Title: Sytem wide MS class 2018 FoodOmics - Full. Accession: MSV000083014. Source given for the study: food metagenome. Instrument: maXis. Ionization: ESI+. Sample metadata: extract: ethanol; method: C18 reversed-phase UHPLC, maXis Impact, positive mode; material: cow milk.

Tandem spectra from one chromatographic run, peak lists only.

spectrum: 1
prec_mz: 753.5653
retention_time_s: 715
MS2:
173.989 [226]
215.999 [130]
217.105 [39]
317.208 [255]
319.221 [91]
437.364 [35]
471.306 [85]
472.299 [36]
473.325 [49]
578.601 [31]
615.494 [57]
637.478 [55]
638.491 [46]
639.493 [81]
640.499 [34]
750.548 [58]
750.595 [50]
753.565 [1000]
END

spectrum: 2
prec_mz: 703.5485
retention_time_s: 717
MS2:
263.165 [24]
291.191 [58]
293.207 [78]
319.222 [33]
321.240 [83]
322.243 [31]
383.316 [42]
419.272 [37]
447.311 [19]
531.400 [39]
532.405 [28]
559.439 [19]
560.442 [18]
569.448 [18]
585.446 [20]
587.466 [21]
613.481 [43]
614.497 [26]
701.535 [599]
703.549 [1000]
END

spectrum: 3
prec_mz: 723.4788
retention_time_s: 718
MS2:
317.206 [354]
355.282 [115]
411.349 [89]
443.282 [126]
545.453 [115]
589.481 [415]
590.483 [89]
591.473 [78]
639.495 [218]
655.490 [1000]
656.499 [344]
657.490 [125]
685.432 [232]
686.443 [132]
720.546 [90]
721.545 [70]
END

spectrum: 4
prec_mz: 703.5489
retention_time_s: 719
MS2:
291.193 [16]
293.207 [60]
294.209 [12]
319.223 [27]
321.241 [145]
322.240 [15]
323.253 [9]
327.255 [9]
383.316 [52]
405.295 [10]
411.348 [21]
445.293 [10]
447.310 [26]
453.361 [10]
475.343 [49]
476.346 [23]
503.369 [18]
504.368 [11]
531.405 [18]
559.433 [16]
565.485 [9]
587.465 [72]
588.463 [24]
613.486 [11]
615.502 [12]
700.526 [9]
701.532 [244]
703.549 [1000]
END

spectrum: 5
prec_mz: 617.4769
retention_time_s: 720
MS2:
335.219 [53]
339.295 [40]
477.990 [52]
479.405 [83]
540.010 [138]
558.015 [48]
615.496 [203]
615.583 [691]
617.477 [1000]
END

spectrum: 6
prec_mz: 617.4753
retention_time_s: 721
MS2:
313.238 [105]
335.219 [65]
353.268 [62]
393.963 [65]
475.994 [55]
540.003 [222]
555.843 [66]
558.014 [99]
615.497 [492]
615.582 [653]
617.477 [1000]
END

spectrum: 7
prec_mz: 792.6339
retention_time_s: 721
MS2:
158.963 [53]
727.544 [26]
792.635 [1000]
END

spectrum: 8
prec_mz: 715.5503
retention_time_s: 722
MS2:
319.225 [83]
321.237 [57]
397.329 [96]
523.473 [76]
545.454 [85]
591.458 [114]
592.457 [58]
649.499 [448]
650.510 [152]
655.491 [52]
712.589 [58]
713.549 [59]
713.642 [73]
715.550 [1000]
END

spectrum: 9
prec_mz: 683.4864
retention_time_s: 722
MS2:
593.453 [55]
615.497 [1000]
616.500 [479]
617.481 [348]
618.476 [72]
681.506 [582]
END

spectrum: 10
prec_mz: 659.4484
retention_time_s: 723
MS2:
327.254 [85]
377.264 [59]
481.428 [125]
482.418 [53]
503.404 [87]
588.535 [53]
589.486 [110]
591.461 [1000]
592.462 [399]
593.465 [138]
656.497 [75]
END

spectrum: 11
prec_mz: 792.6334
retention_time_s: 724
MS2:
90.979 [45]
158.965 [99]
643.494 [44]
729.555 [94]
792.632 [1000]
END

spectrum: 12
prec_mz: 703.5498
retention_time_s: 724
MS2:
99.080 [5]
293.208 [65]
294.213 [8]
295.224 [5]
299.258 [5]
321.240 [126]
322.242 [28]
323.248 [6]
383.315 [28]
384.319 [6]
405.295 [5]
411.348 [19]
412.349 [6]
419.279 [5]
425.325 [10]
447.309 [89]
448.310 [22]
449.319 [6]
475.343 [6]
565.479 [5]
587.465 [33]
588.469 [14]
593.516 [7]
615.496 [53]
616.501 [26]
701.536 [23]
703.550 [1000]
END

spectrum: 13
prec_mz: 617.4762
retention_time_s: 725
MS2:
313.235 [54]
327.254 [36]
335.219 [58]
353.270 [54]
375.250 [40]
431.310 [37]
477.993 [32]
507.444 [107]
529.426 [41]
530.426 [50]
540.002 [104]
558.020 [37]
615.496 [103]
615.581 [277]
617.476 [1000]
END

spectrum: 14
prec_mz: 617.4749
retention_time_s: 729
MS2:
455.994 [137]
475.986 [132]
477.987 [327]
540.006 [330]
614.549 [214]
615.513 [180]
615.582 [1000]
617.477 [705]
END

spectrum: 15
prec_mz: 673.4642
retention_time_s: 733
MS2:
90.977 [47]
355.285 [48]
377.266 [31]
383.315 [68]
405.300 [60]
411.349 [58]
433.330 [95]
439.378 [43]
461.368 [36]
603.499 [34]
604.505 [34]
605.476 [1000]
606.479 [516]
607.481 [103]
670.507 [35]
END

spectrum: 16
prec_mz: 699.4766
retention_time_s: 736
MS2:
293.206 [258]
321.238 [852]
349.234 [128]
383.314 [247]
419.280 [86]
425.326 [131]
447.311 [472]
615.493 [462]
616.497 [163]
631.489 [1000]
632.496 [527]
633.501 [114]
696.515 [97]
END

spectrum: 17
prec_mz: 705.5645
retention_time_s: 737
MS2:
293.208 [100]
294.210 [35]
321.237 [78]
323.257 [52]
383.319 [51]
409.330 [28]
411.349 [36]
412.345 [25]
427.345 [24]
433.330 [26]
447.314 [41]
449.323 [60]
615.500 [79]
617.510 [61]
618.511 [27]
703.548 [780]
705.563 [1000]
END

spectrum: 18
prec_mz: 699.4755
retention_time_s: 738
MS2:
293.210 [106]
321.241 [52]
327.255 [74]
383.314 [73]
437.369 [47]
615.511 [47]
631.490 [1000]
632.496 [364]
633.507 [58]
696.512 [53]
END

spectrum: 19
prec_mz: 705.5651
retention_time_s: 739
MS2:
97.099 [31]
293.206 [129]
321.239 [56]
323.255 [40]
383.316 [40]
411.348 [79]
433.331 [46]
447.313 [51]
449.324 [52]
587.466 [29]
615.507 [31]
617.509 [38]
703.435 [37]
703.550 [908]
705.564 [1000]
END

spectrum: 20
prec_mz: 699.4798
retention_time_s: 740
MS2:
293.209 [151]
327.252 [85]
349.234 [40]
355.285 [36]
459.345 [48]
493.430 [59]
515.413 [47]
615.501 [31]
631.493 [1000]
632.497 [523]
633.505 [92]
END

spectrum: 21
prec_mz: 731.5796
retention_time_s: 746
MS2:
319.229 [111]
321.237 [101]
411.350 [42]
412.347 [32]
445.295 [74]
447.305 [45]
614.487 [30]
641.511 [52]
643.526 [31]
729.379 [34]
729.566 [1000]
731.579 [953]
END

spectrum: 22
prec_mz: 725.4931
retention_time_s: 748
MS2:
319.227 [61]
407.310 [42]
547.473 [48]
657.507 [1000]
658.507 [417]
659.518 [80]
685.438 [54]
END

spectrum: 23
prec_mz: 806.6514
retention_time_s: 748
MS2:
657.507 [160]
658.504 [108]
806.651 [1000]
END

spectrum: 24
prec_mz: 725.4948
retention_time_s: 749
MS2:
90.979 [39]
319.221 [68]
355.285 [40]
429.302 [38]
547.470 [71]
641.514 [55]
657.506 [1000]
658.514 [397]
659.515 [92]
685.437 [49]
END

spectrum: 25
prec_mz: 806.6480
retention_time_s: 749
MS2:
657.509 [153]
658.507 [92]
803.640 [30]
806.651 [1000]
END

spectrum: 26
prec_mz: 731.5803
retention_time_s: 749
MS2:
291.194 [37]
319.225 [84]
320.238 [31]
321.236 [51]
411.345 [58]
445.294 [52]
447.309 [53]
475.344 [42]
641.503 [34]
729.564 [1000]
731.580 [816]
END

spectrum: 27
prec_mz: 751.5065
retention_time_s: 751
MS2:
317.211 [46]
405.296 [44]
471.296 [44]
617.509 [193]
618.511 [90]
683.522 [1000]
684.525 [451]
685.525 [153]
END

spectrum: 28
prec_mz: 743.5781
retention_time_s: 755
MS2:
523.481 [73]
676.526 [52]
677.536 [1000]
678.540 [352]
679.536 [49]
741.542 [51]
743.583 [556]
END

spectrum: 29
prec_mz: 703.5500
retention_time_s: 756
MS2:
125.022 [41]
155.067 [42]
293.206 [39]
327.253 [35]
421.291 [38]
475.335 [38]
549.484 [94]
550.488 [40]
571.474 [92]
572.476 [43]
577.512 [44]
599.501 [104]
600.502 [39]
701.532 [226]
703.549 [1000]
END

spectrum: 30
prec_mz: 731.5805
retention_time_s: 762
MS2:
99.081 [8]
109.101 [6]
127.111 [6]
293.209 [47]
294.211 [12]
321.240 [125]
322.245 [32]
323.245 [8]
411.346 [26]
412.348 [10]
433.328 [12]
439.380 [14]
447.307 [14]
453.365 [6]
475.341 [68]
476.347 [17]
503.370 [14]
559.434 [13]
587.466 [17]
593.513 [8]
594.516 [6]
597.485 [6]
615.498 [54]
616.510 [19]
617.508 [6]
643.527 [7]
729.566 [75]
731.580 [1000]
END

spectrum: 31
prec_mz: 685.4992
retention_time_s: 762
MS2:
339.290 [50]
383.318 [64]
405.298 [67]
617.514 [1000]
618.514 [329]
619.490 [403]
620.492 [123]
683.436 [70]
683.523 [553]
END

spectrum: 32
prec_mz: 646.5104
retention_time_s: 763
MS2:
341.266 [167]
363.251 [112]
367.282 [134]
381.301 [102]
535.482 [137]
643.528 [570]
644.529 [361]
646.509 [1000]
END

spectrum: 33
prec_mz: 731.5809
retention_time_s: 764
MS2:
85.100 [5]
95.083 [7]
293.207 [72]
294.208 [12]
321.239 [107]
322.244 [25]
323.258 [8]
411.349 [25]
412.352 [13]
425.326 [7]
433.332 [8]
439.374 [12]
447.308 [22]
453.357 [15]
475.338 [66]
476.339 [12]
503.375 [21]
504.381 [7]
531.404 [8]
533.414 [5]
559.436 [19]
587.466 [17]
615.496 [45]
616.502 [27]
617.505 [10]
643.529 [9]
729.564 [52]
731.581 [1000]
END

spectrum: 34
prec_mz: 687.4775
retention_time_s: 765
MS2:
369.301 [40]
509.459 [51]
531.433 [55]
617.512 [655]
618.521 [239]
619.492 [1000]
620.496 [413]
621.506 [92]
684.527 [40]
685.440 [214]
END

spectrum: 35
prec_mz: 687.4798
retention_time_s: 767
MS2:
341.273 [34]
355.285 [37]
369.295 [39]
509.460 [58]
510.459 [35]
531.436 [55]
617.511 [166]
618.513 [49]
619.493 [1000]
620.496 [402]
621.491 [81]
685.441 [169]
END

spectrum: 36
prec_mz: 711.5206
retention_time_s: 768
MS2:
90.976 [77]
95.084 [72]
411.344 [77]
535.472 [72]
643.525 [405]
644.536 [231]
645.430 [49]
645.508 [1000]
646.510 [263]
709.540 [245]
END

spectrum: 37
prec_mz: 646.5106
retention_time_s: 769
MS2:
341.270 [232]
535.470 [283]
557.460 [114]
558.458 [97]
643.530 [151]
644.544 [83]
646.510 [1000]
END

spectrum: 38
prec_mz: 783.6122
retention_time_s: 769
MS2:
293.208 [70]
319.224 [72]
613.486 [49]
619.493 [180]
639.498 [64]
644.536 [59]
645.512 [230]
646.508 [112]
781.587 [55]
783.612 [1000]
END

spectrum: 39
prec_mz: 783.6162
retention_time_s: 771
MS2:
319.229 [61]
619.487 [80]
639.500 [39]
645.509 [136]
646.515 [98]
781.601 [108]
783.612 [1000]
END

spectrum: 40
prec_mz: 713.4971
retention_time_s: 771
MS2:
643.529 [426]
644.530 [118]
645.510 [1000]
646.513 [399]
710.537 [138]
711.545 [60]
END

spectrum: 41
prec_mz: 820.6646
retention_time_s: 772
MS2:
158.965 [53]
671.518 [211]
672.525 [109]
757.586 [61]
817.675 [55]
820.666 [1000]
END

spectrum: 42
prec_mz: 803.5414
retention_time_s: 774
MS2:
626.526 [44]
633.472 [48]
671.547 [44]
732.587 [79]
733.598 [273]
734.601 [176]
735.555 [1000]
736.559 [507]
737.561 [115]
801.624 [162]
END

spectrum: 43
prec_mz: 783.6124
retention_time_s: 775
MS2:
319.229 [97]
465.393 [25]
501.354 [76]
502.353 [30]
529.386 [24]
606.625 [40]
633.508 [130]
634.512 [28]
639.497 [53]
645.500 [47]
717.559 [41]
781.593 [67]
783.614 [1000]
END

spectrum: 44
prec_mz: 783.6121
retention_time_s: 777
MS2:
127.113 [40]
293.208 [32]
319.223 [160]
320.228 [49]
321.233 [34]
465.401 [39]
501.357 [54]
527.363 [43]
606.617 [32]
633.506 [397]
634.508 [123]
635.512 [39]
639.494 [55]
645.513 [55]
781.594 [83]
783.613 [1000]
END

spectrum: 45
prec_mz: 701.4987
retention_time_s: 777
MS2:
123.112 [34]
355.284 [41]
383.315 [57]
384.318 [44]
411.346 [62]
433.334 [41]
439.400 [45]
440.384 [51]
467.408 [38]
631.521 [83]
632.522 [34]
633.505 [1000]
634.512 [313]
635.524 [52]
698.533 [36]
699.542 [47]
END

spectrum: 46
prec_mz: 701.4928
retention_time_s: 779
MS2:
383.316 [69]
411.348 [55]
439.375 [48]
447.308 [32]
517.425 [37]
631.529 [90]
633.509 [1000]
634.509 [364]
635.510 [95]
698.546 [57]
699.549 [45]
END

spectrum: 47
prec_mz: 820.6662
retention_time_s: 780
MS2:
173.984 [46]
210.086 [35]
215.997 [29]
633.508 [30]
759.618 [25]
816.673 [26]
817.652 [31]
818.678 [27]
820.667 [1000]
END

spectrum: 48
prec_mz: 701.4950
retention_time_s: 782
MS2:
377.269 [60]
383.318 [45]
411.348 [32]
433.330 [33]
439.379 [35]
461.363 [44]
467.413 [44]
545.458 [32]
633.506 [1000]
634.511 [391]
635.515 [98]
END

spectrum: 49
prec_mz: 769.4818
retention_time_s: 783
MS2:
461.362 [62]
489.393 [66]
633.505 [1000]
634.511 [359]
635.522 [52]
END

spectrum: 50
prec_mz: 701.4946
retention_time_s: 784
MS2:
181.083 [50]
355.283 [33]
377.263 [34]
383.316 [33]
411.354 [31]
439.377 [39]
545.450 [33]
633.507 [1000]
634.511 [443]
635.516 [97]
END

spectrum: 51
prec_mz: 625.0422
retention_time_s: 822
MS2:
475.993 [31]
477.989 [45]
540.006 [125]
558.016 [47]
622.029 [1000]
623.031 [172]
END
